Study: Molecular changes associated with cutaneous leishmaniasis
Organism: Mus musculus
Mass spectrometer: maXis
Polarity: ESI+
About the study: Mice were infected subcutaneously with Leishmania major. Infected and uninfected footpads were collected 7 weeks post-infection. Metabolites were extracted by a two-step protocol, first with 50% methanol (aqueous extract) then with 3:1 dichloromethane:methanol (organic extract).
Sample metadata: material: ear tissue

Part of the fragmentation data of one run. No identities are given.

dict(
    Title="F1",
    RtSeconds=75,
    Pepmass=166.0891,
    peaks=[(77.043, 10), (84.962, 43), (93.074, 15), (97.015, 5), (102.974, 20), (103.059, 13), (104.061, 9), (105.048, 9), (107.056, 5), (118.942, 6), (120.083, 100), (121.025, 5), (124.086, 5), (131.054, 5), (139.984, 6)]
)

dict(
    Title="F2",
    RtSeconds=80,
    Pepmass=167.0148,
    peaks=[(79.056, 6), (84.963, 100), (93.074, 5), (102.971, 26), (103.057, 32), (110.040, 4), (119.076, 4), (120.083, 27), (120.982, 10), (121.089, 7), (124.089, 5)]
)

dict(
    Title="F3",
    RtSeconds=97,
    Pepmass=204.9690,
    peaks=[(74.955, 6), (84.963, 5), (90.951, 9), (91.057, 14), (107.953, 5), (108.962, 5), (113.967, 5), (115.058, 16), (117.061, 15), (118.068, 100), (118.945, 10), (130.069, 17), (132.083, 16), (136.957, 14), (142.068, 12), (143.075, 30), (144.083, 12), (146.062, 20), (159.094, 8), (170.061, 5), (188.074, 10)]
)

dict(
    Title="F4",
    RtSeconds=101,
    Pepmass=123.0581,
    peaks=[(80.054, 48), (80.995, 8), (81.059, 13), (96.048, 13), (105.046, 7), (106.025, 4), (123.059, 100)]
)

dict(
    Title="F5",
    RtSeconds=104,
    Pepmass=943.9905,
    peaks=[(162.061, 7), (280.017, 9), (321.931, 7), (343.906, 9), (481.805, 7), (505.757, 5), (641.355, 12), (689.092, 6), (709.701, 9), (765.826, 3), (768.558, 7), (943.997, 100)]
)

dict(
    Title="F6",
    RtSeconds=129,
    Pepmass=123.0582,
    peaks=[(78.038, 39), (80.055, 100), (123.058, 99)]
)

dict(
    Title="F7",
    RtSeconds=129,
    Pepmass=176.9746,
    peaks=[(79.001, 23), (87.046, 7), (89.945, 4), (90.949, 9), (91.057, 100), (99.006, 7), (100.947, 9), (102.953, 6), (106.945, 7), (107.953, 8), (108.963, 5), (117.017, 5), (119.053, 32), (121.015, 6), (122.947, 4), (123.096, 7), (139.974, 8), (142.959, 10), (145.938, 5), (146.965, 14), (148.027, 8), (152.998, 5), (153.955, 6), (159.971, 5), (167.055, 6), (170.970, 4)]
)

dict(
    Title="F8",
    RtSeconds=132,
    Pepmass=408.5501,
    peaks=[(81.048, 5), (83.063, 33), (84.049, 42), (84.084, 6), (93.048, 15), (95.063, 7), (101.076, 12), (110.074, 100), (111.081, 5), (112.041, 8), (112.089, 24), (114.104, 6), (115.090, 9), (116.074, 16), (125.071, 7), (129.105, 12), (139.052, 10), (140.099, 6), (149.060, 6), (150.073, 11), (151.043, 5), (153.080, 6), (155.084, 8), (155.102, 9), (158.095, 13), (163.984, 6), (175.124, 14), (194.099, 11), (237.135, 6), (238.150, 6), (239.149, 9), (333.193, 6), (343.221, 6), (353.248, 8), (383.191, 7), (383.692, 7)]
)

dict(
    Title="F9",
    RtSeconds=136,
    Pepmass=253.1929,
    peaks=[(79.058, 5), (81.073, 75), (82.075, 12), (84.083, 24), (85.068, 6), (85.090, 9), (86.100, 6), (91.057, 5), (93.073, 10), (95.088, 6), (96.069, 5), (97.088, 5), (106.071, 8), (107.054, 9), (110.063, 20), (114.057, 9), (121.040, 6), (123.119, 76), (124.123, 9), (124.978, 6), (128.003, 6), (131.079, 6), (134.100, 9), (135.082, 8), (136.044, 5), (145.086, 9), (147.091, 7), (152.111, 22), (152.146, 7), (179.161, 7), (180.104, 100), (192.042, 6), (194.118, 16), (206.083, 5), (230.073, 7), (253.194, 53)]
)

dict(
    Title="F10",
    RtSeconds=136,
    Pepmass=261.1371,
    peaks=[(80.054, 10), (81.074, 16), (82.055, 7), (86.100, 29), (90.058, 10), (96.056, 8), (96.070, 11), (105.047, 14), (107.064, 12), (110.076, 10), (111.083, 7), (119.063, 7), (120.084, 37), (123.056, 7), (123.087, 10), (125.068, 13), (131.048, 9), (133.069, 7), (139.081, 12), (140.149, 8), (149.072, 10), (157.107, 8), (159.973, 7), (169.089, 7), (169.136, 8), (171.069, 8), (174.059, 9), (176.116, 7), (185.097, 7), (188.050, 11), (204.030, 9), (205.088, 9), (215.098, 9), (217.174, 8), (241.116, 8), (261.134, 100)]
)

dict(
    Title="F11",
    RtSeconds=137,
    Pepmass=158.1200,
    peaks=[(79.057, 18), (81.072, 24), (93.072, 13), (95.088, 100), (96.089, 7), (97.067, 9), (123.083, 5), (141.094, 7)]
)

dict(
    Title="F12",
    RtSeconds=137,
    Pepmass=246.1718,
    peaks=[(79.057, 15), (80.053, 8), (81.037, 7), (83.088, 6), (84.084, 27), (85.032, 100), (86.101, 6), (91.055, 8), (93.075, 6), (97.105, 19), (103.980, 10), (107.052, 6), (107.089, 6), (108.084, 6), (109.103, 7), (114.061, 9), (116.974, 6), (119.090, 6), (120.076, 8), (132.083, 9), (147.048, 7), (147.110, 6), (149.063, 6), (152.106, 6), (160.121, 9), (163.112, 7), (168.102, 9), (177.065, 6), (182.154, 7), (187.101, 13), (188.102, 6), (201.112, 6), (210.033, 7), (217.011, 7), (244.081, 6), (246.172, 47)]
)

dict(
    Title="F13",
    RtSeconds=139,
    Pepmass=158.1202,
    peaks=[(79.057, 26), (81.073, 30), (93.074, 14), (95.054, 5), (95.089, 100), (97.068, 10), (105.048, 7), (114.094, 4), (123.083, 5)]
)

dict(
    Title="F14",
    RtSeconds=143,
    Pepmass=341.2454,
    peaks=[(79.057, 9), (81.073, 22), (83.088, 15), (91.058, 13), (93.073, 14), (95.088, 10), (107.087, 5), (109.105, 17), (125.100, 6), (135.082, 4), (136.116, 5), (137.099, 10), (140.110, 5), (154.126, 100), (155.125, 10), (168.141, 38), (171.152, 32), (182.157, 14), (185.167, 8)]
)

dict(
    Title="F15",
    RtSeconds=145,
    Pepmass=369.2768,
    peaks=[(79.058, 18), (81.073, 28), (83.053, 10), (83.089, 22), (91.057, 8), (93.073, 15), (95.090, 23), (97.069, 5), (97.105, 10), (105.073, 4), (107.088, 9), (109.105, 6), (119.087, 6), (123.120, 4), (133.095, 5), (135.082, 8), (135.118, 6), (136.117, 6), (140.109, 5), (154.125, 57), (157.136, 5), (168.140, 32), (171.152, 15), (172.157, 4), (182.157, 100), (183.160, 10), (185.168, 5), (196.171, 13), (199.183, 15), (200.168, 5), (333.258, 8), (334.238, 7), (351.268, 6), (352.261, 4), (369.276, 22)]
)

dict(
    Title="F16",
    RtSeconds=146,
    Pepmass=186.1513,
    peaks=[(79.057, 31), (80.065, 6), (81.073, 100), (82.076, 4), (83.052, 6), (83.089, 10), (91.058, 12), (95.090, 22), (96.090, 4), (97.068, 5), (97.106, 7), (105.048, 8), (105.069, 5), (123.118, 4), (133.107, 6)]
)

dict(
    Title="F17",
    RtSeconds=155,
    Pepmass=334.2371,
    peaks=[(81.073, 27), (95.089, 12), (97.066, 9), (102.101, 14), (105.069, 9), (107.088, 19), (110.106, 13), (116.050, 13), (123.045, 17), (123.087, 12), (127.083, 13), (130.080, 11), (132.977, 10), (133.104, 11), (134.101, 11), (135.097, 9), (153.011, 9), (156.094, 9), (161.013, 8), (166.950, 9), (169.104, 10), (181.086, 8), (194.031, 9), (195.946, 10), (204.962, 9), (205.040, 10), (220.127, 10), (249.042, 10), (250.107, 9), (254.293, 10), (274.099, 9), (277.151, 16), (283.255, 13), (297.241, 9), (317.217, 10), (334.234, 100)]
)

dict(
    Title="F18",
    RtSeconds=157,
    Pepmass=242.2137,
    peaks=[(77.041, 6), (79.057, 26), (80.062, 7), (81.073, 73), (82.081, 6), (83.093, 7), (85.029, 7), (85.068, 8), (91.060, 18), (93.072, 9), (95.051, 11), (95.088, 100), (96.089, 14), (98.099, 8), (105.047, 13), (105.074, 12), (107.091, 5), (109.104, 27), (121.092, 8), (123.120, 7), (128.065, 7), (131.089, 10), (141.050, 7), (153.063, 7), (155.066, 9), (156.095, 5), (159.984, 7), (160.129, 6), (179.144, 7), (187.010, 6), (190.175, 8), (191.108, 6), (197.167, 6), (208.179, 6), (238.253, 6), (242.216, 20)]
)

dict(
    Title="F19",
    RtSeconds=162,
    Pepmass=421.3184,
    peaks=[(81.073, 5), (85.032, 26), (125.074, 9), (126.057, 4), (208.148, 6), (209.131, 10), (218.131, 5), (275.176, 10), (292.203, 21), (293.192, 6), (302.187, 17), (376.261, 100), (377.262, 16), (394.272, 10), (421.321, 6)]
)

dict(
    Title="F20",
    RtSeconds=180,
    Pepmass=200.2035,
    peaks=[(79.056, 14), (81.074, 27), (83.971, 10), (85.066, 7), (88.080, 22), (91.058, 9), (92.064, 13), (93.071, 11), (94.077, 11), (95.088, 38), (97.070, 6), (99.048, 7), (102.099, 9), (105.044, 9), (105.067, 8), (106.048, 7), (117.073, 9), (118.069, 5), (120.091, 6), (121.105, 24), (122.074, 7), (126.102, 6), (128.089, 9), (136.119, 9), (143.084, 7), (146.109, 13), (147.122, 5), (153.028, 4), (153.960, 3), (154.000, 5), (165.128, 6), (182.131, 8), (183.143, 10), (188.015, 9), (200.204, 100)]
)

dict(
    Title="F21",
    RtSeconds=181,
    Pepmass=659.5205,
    peaks=[(79.058, 49), (80.060, 5), (81.073, 100), (82.077, 8), (83.052, 9), (83.089, 25), (85.069, 9), (86.099, 7), (91.056, 21), (93.073, 39), (95.051, 7), (95.088, 67), (97.068, 14), (100.079, 5), (105.048, 6), (105.072, 8), (107.088, 20), (109.067, 6), (109.104, 58), (110.109, 6), (111.083, 12), (117.073, 7), (119.089, 6), (121.104, 12), (123.119, 8), (128.109, 8), (131.088, 8), (133.105, 6), (135.083, 10), (135.120, 9), (145.102, 5), (155.109, 14), (172.136, 6), (173.121, 20), (184.076, 12), (214.180, 5)]
)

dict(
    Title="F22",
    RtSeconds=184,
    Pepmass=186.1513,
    peaks=[(79.058, 16), (80.059, 5), (81.073, 100), (82.074, 9), (86.059, 4), (91.056, 6), (92.062, 5), (109.065, 4), (116.974, 15), (121.104, 4), (123.120, 11), (169.125, 14), (186.153, 9)]
)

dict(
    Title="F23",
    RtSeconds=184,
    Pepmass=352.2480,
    peaks=[(81.022, 100), (94.029, 9), (99.034, 11), (107.063, 7), (121.043, 8), (131.050, 7), (133.104, 18), (136.076, 25), (138.958, 5), (140.982, 9), (145.109, 8), (164.100, 9), (191.177, 5), (194.115, 47), (195.116, 8), (208.131, 6), (210.114, 13), (222.148, 9), (350.364, 5)]
)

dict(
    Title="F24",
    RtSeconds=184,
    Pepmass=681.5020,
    peaks=[(81.022, 100), (94.029, 45), (95.038, 8), (108.046, 6), (122.063, 4), (123.067, 5), (136.075, 13), (150.092, 33), (151.099, 8), (165.116, 40), (179.130, 5), (180.102, 5), (184.076, 17), (192.102, 6), (194.117, 68), (195.122, 12), (208.131, 11), (210.114, 13), (222.150, 14), (236.164, 5), (306.242, 7), (352.248, 21)]
)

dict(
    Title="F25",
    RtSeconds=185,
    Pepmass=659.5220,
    peaks=[(79.058, 40), (81.073, 75), (82.078, 7), (83.088, 44), (85.068, 6), (86.063, 6), (91.058, 15), (93.073, 23), (94.077, 4), (95.054, 5), (95.089, 55), (97.067, 7), (97.104, 14), (100.080, 6), (100.114, 5), (105.047, 4), (105.071, 4), (107.088, 18), (109.069, 6), (109.104, 100), (110.108, 13), (117.075, 5), (119.089, 7), (121.105, 5), (123.119, 8), (125.100, 8), (135.083, 5), (155.110, 25), (172.135, 11), (173.120, 24), (184.075, 5)]
)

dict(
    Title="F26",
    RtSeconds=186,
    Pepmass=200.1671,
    peaks=[(80.061, 32), (81.074, 82), (82.076, 35), (88.079, 65), (91.061, 42), (93.071, 39), (95.050, 43), (95.089, 100), (97.067, 75), (105.072, 53), (105.984, 25), (108.048, 30), (113.965, 26), (114.970, 27), (116.107, 48), (130.987, 29), (132.964, 55), (132.988, 35), (136.121, 32), (156.057, 44), (171.000, 19), (182.196, 15), (185.118, 38), (186.048, 25)]
)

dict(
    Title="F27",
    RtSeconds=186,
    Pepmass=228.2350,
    peaks=[(81.073, 8), (86.064, 9), (87.070, 5), (88.078, 28), (89.943, 6), (90.953, 6), (95.054, 2), (102.094, 9), (118.857, 5), (118.971, 5), (135.002, 4), (141.987, 3), (144.149, 4), (151.996, 5), (153.964, 6), (158.002, 7), (161.001, 3), (185.167, 4), (193.162, 3), (211.157, 5), (226.222, 3), (228.235, 100)]
)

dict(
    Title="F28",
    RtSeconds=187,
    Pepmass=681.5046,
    peaks=[(79.057, 13), (81.021, 53), (81.039, 9), (83.017, 14), (86.099, 25), (94.029, 33), (95.090, 13), (98.983, 10), (107.089, 9), (109.053, 19), (125.007, 18), (136.079, 8), (137.101, 8), (150.092, 32), (151.100, 8), (161.136, 8), (171.138, 8), (172.962, 9), (179.129, 13), (184.042, 8), (184.076, 100), (185.083, 13), (189.055, 9), (192.107, 8), (194.123, 34), (194.989, 8), (195.123, 8), (208.132, 14), (210.113, 11), (222.152, 18), (224.132, 8), (235.102, 8), (235.131, 10), (261.161, 8), (348.298, 8), (360.177, 8)]
)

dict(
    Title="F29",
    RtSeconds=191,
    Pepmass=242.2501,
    peaks=[(79.062, 8), (82.109, 2), (88.078, 21), (94.068, 4), (95.051, 6), (95.089, 16), (102.098, 16), (105.073, 6), (107.088, 5), (130.126, 17), (161.133, 6), (172.167, 7), (173.138, 5), (207.118, 3), (224.221, 6), (242.251, 100)]
)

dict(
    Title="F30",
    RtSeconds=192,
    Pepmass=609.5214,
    peaks=[(79.058, 52), (81.073, 100), (83.053, 13), (83.088, 31), (84.083, 6), (86.065, 9), (91.058, 16), (93.072, 30), (95.054, 7), (95.088, 52), (96.096, 5), (97.067, 7), (97.104, 9), (105.049, 4), (105.072, 5), (107.089, 16), (109.067, 5), (109.104, 70), (110.107, 10), (111.082, 10), (117.073, 5), (119.088, 9), (121.105, 11), (123.080, 5), (125.098, 7), (133.101, 5), (135.085, 10), (142.126, 4), (151.112, 4), (155.109, 29), (172.134, 7), (173.120, 15), (183.141, 4), (184.074, 22), (187.135, 5), (280.276, 4)]
)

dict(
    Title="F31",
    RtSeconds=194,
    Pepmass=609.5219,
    peaks=[(79.057, 23), (80.064, 6), (81.073, 100), (82.076, 6), (83.088, 40), (84.084, 8), (86.063, 5), (91.057, 15), (93.072, 29), (95.089, 37), (96.094, 6), (97.068, 7), (97.103, 23), (100.080, 4), (105.047, 6), (105.072, 20), (107.089, 10), (108.087, 6), (109.105, 85), (111.083, 10), (115.056, 4), (119.062, 6), (121.106, 7), (123.119, 8), (125.100, 10), (127.114, 5), (128.109, 6), (135.119, 12), (137.097, 5), (155.109, 11), (165.129, 6), (172.137, 9), (173.119, 10), (184.074, 12), (187.137, 4), (214.185, 5)]
)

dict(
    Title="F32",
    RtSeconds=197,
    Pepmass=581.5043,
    peaks=[(79.058, 22), (81.073, 13), (83.088, 10), (84.082, 6), (86.100, 24), (87.105, 10), (88.079, 9), (91.052, 7), (94.082, 9), (95.091, 18), (97.068, 12), (104.110, 29), (105.049, 6), (109.105, 55), (119.060, 8), (119.092, 12), (123.120, 9), (125.003, 32), (142.124, 7), (153.100, 12), (155.113, 6), (159.121, 7), (184.076, 50), (185.077, 9), (186.009, 6), (204.998, 6), (210.181, 6), (240.074, 6), (242.948, 7), (256.266, 26), (300.226, 9), (302.247, 100), (303.249, 24), (304.274, 7), (380.227, 8), (579.400, 6)]
)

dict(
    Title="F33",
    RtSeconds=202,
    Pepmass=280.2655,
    peaks=[(79.057, 35), (81.073, 100), (83.051, 7), (83.089, 36), (86.064, 10), (91.057, 20), (93.073, 25), (95.089, 67), (97.067, 11), (100.078, 11), (105.045, 5), (105.073, 15), (107.088, 12), (109.104, 17), (111.083, 5), (119.089, 12), (121.104, 10), (123.120, 5), (133.104, 8), (147.120, 6), (245.229, 7), (263.238, 18), (264.243, 6), (280.266, 20)]
)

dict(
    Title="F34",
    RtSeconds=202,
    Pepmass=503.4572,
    peaks=[(79.056, 6), (81.073, 87), (82.068, 14), (83.088, 11), (84.084, 27), (91.055, 4), (95.089, 28), (97.104, 7), (100.043, 4), (109.105, 18), (110.063, 37), (112.069, 5), (121.101, 6), (123.119, 100), (124.122, 7), (137.134, 5), (138.095, 6), (301.286, 4), (318.315, 6), (364.321, 46), (365.326, 9), (366.335, 5), (402.380, 5), (430.369, 90), (431.375, 21), (432.388, 16), (433.393, 5), (503.458, 73)]
)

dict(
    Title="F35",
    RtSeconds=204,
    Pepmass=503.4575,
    peaks=[(81.074, 79), (82.069, 17), (83.067, 5), (83.088, 5), (84.084, 36), (93.073, 11), (95.053, 9), (95.087, 52), (96.091, 9), (97.068, 5), (97.104, 7), (109.068, 15), (109.105, 8), (110.063, 37), (121.104, 5), (123.119, 100), (124.122, 9), (138.092, 7), (147.119, 6), (165.167, 4), (222.145, 5), (319.300, 5), (364.326, 22), (365.329, 15), (402.379, 6), (403.382, 4), (430.372, 68), (431.375, 9), (432.386, 16), (433.376, 6), (501.375, 5), (503.459, 45)]
)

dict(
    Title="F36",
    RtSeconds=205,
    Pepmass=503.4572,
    peaks=[(79.060, 6), (81.072, 56), (82.067, 5), (84.085, 17), (92.058, 5), (95.087, 13), (97.102, 7), (105.046, 5), (105.076, 7), (109.108, 7), (110.065, 21), (121.103, 5), (123.120, 100), (124.122, 8), (125.098, 5), (134.086, 4), (147.119, 5), (148.079, 5), (149.138, 9), (182.119, 4), (222.149, 11), (223.141, 5), (319.300, 7), (364.322, 16), (365.330, 6), (366.331, 8), (430.364, 64), (431.376, 19), (432.388, 9), (433.377, 8), (501.408, 10), (503.457, 68)]
)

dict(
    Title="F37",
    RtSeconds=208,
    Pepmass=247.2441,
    peaks=[(77.041, 8), (79.057, 71), (81.073, 88), (85.104, 5), (91.057, 25), (93.074, 100), (94.074, 5), (95.089, 25), (105.070, 7), (107.065, 9), (107.089, 46), (119.064, 17), (119.087, 10), (121.066, 5), (121.104, 80), (122.112, 12), (124.090, 39), (125.091, 7), (133.104, 11), (135.116, 37), (137.136, 9), (148.090, 18), (149.133, 14), (163.153, 8), (165.170, 11), (191.181, 5), (206.145, 4), (247.246, 56)]
)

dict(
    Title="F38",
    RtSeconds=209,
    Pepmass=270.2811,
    peaks=[(80.054, 2), (81.075, 2), (86.063, 2), (88.079, 17), (91.058, 2), (100.118, 2), (102.094, 5), (106.074, 1), (108.094, 2), (115.985, 2), (116.110, 5), (118.109, 1), (123.117, 1), (130.129, 2), (131.089, 1), (142.125, 1), (144.142, 3), (145.976, 2), (147.024, 1), (172.005, 2), (172.156, 2), (175.022, 2), (228.234, 1), (252.269, 2), (270.281, 100)]
)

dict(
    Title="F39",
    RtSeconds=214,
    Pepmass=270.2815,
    peaks=[(76.937, 6), (88.079, 32), (105.045, 9), (116.109, 13), (117.962, 3), (136.098, 8), (147.079, 9), (158.026, 6), (171.013, 9), (171.050, 11), (186.191, 10), (200.202, 3), (214.229, 16), (254.245, 9), (270.281, 100)]
)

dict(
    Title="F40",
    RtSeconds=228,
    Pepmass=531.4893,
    peaks=[(79.055, 6), (81.073, 100), (82.071, 13), (83.087, 7), (84.084, 27), (92.057, 5), (93.072, 10), (95.088, 36), (96.089, 5), (97.104, 7), (105.068, 5), (107.088, 8), (109.104, 17), (110.063, 29), (121.106, 7), (122.100, 5), (123.119, 91), (124.124, 11), (135.122, 5), (166.094, 5), (392.358, 31), (393.360, 7), (394.366, 9), (404.358, 4), (412.396, 9), (430.412, 10), (458.399, 59), (459.402, 17), (460.415, 15), (531.490, 53)]
)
